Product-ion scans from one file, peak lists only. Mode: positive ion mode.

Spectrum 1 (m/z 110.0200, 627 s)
[110.0200 195];[99.0133 42];[98.0136 30];
[90.0085 31];[89.0082 29];[88.0042 72];
[87.0040 999];[77.9988 618];[68.9933 42];
[42.0338 215]

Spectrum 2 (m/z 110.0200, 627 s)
[110.0199 470];[98.0136 48];[96.0092 34];
[90.0080 35];[89.0082 35];[88.0041 74];
[87.0040 999];[77.9987 424];[68.9933 35];
[42.0338 174]

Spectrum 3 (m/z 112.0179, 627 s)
[112.0179 999];[101.0110 189];[100.0138 300];
[98.0072 198];[89.0019 923];[79.9966 152];
[42.0338 141]

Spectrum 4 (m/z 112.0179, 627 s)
[112.0179 820];[100.5099 999];[91.5046 189];
[89.0019 543]

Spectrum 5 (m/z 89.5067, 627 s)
[89.5067 999];[88.5090 65]

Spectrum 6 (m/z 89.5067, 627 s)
[87.0041 999]

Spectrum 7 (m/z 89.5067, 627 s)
[87.0041 999]

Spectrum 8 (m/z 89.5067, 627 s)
[89.0789 999]

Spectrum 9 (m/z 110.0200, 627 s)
[110.0200 810];[99.0134 94];[98.0136 68];
[90.0080 67];[89.0082 53];[88.0042 49];
[87.0040 999];[77.9987 398];[68.9933 42];
[42.0338 126]

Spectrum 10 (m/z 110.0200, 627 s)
[110.0200 999];[99.0134 91];[98.0137 71];
[90.0084 68];[89.0082 56];[88.0042 127];
[87.0040 943];[77.9987 406];[68.9933 64];
[42.0338 139]

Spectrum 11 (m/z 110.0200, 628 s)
[110.0200 340];[99.0135 43];[98.0137 46];
[97.0094 36];[90.0082 37];[88.0042 180];
[87.0040 999];[77.9987 441];[68.9933 39];
[42.0338 176]

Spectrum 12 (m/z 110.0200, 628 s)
[110.0200 905];[99.0132 86];[98.0136 59];
[90.0082 78];[89.0082 49];[88.0042 130];
[87.0040 999];[77.9988 436];[68.9933 56];
[42.0338 135]

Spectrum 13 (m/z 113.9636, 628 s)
[113.9636 45];[112.0179 380];[111.0202 999];
[110.0200 424];[109.0223 25]

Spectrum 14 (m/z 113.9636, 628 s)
[114.0914 920];[113.5174 999]

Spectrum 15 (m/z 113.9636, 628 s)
[114.0913 728];[113.5174 999]

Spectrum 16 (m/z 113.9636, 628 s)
[114.0913 999];[113.5174 926]

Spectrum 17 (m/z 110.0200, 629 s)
[110.0200 999];[99.0133 82];[98.0137 76];
[90.0082 76];[89.0081 34];[88.0042 122];
[87.0040 907];[77.9987 374];[68.9933 58];
[42.0338 147]

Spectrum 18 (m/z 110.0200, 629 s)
[110.0200 954];[99.0134 101];[98.0137 88];
[90.0082 81];[89.0082 56];[88.0042 51];
[87.0040 999];[77.9987 402];[68.9933 67];
[42.0338 132]

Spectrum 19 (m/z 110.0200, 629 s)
[110.0200 984];[99.0133 85];[98.0136 107];
[90.0083 71];[89.0082 77];[88.0042 89];
[87.0040 999];[77.9987 475];[68.9933 54];
[42.0338 159]

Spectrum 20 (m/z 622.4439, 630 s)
[622.4440 448];[467.4093 999]

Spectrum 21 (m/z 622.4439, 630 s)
[622.4435 447];[467.4092 999]

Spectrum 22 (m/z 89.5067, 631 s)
[87.0040 999]

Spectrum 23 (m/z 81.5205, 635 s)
[54.0339 999];[42.0338 72];[40.0182 61]

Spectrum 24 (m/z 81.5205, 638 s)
[54.0339 999];[42.0338 62];[40.0182 78]

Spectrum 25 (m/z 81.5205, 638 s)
[81.5205 999]
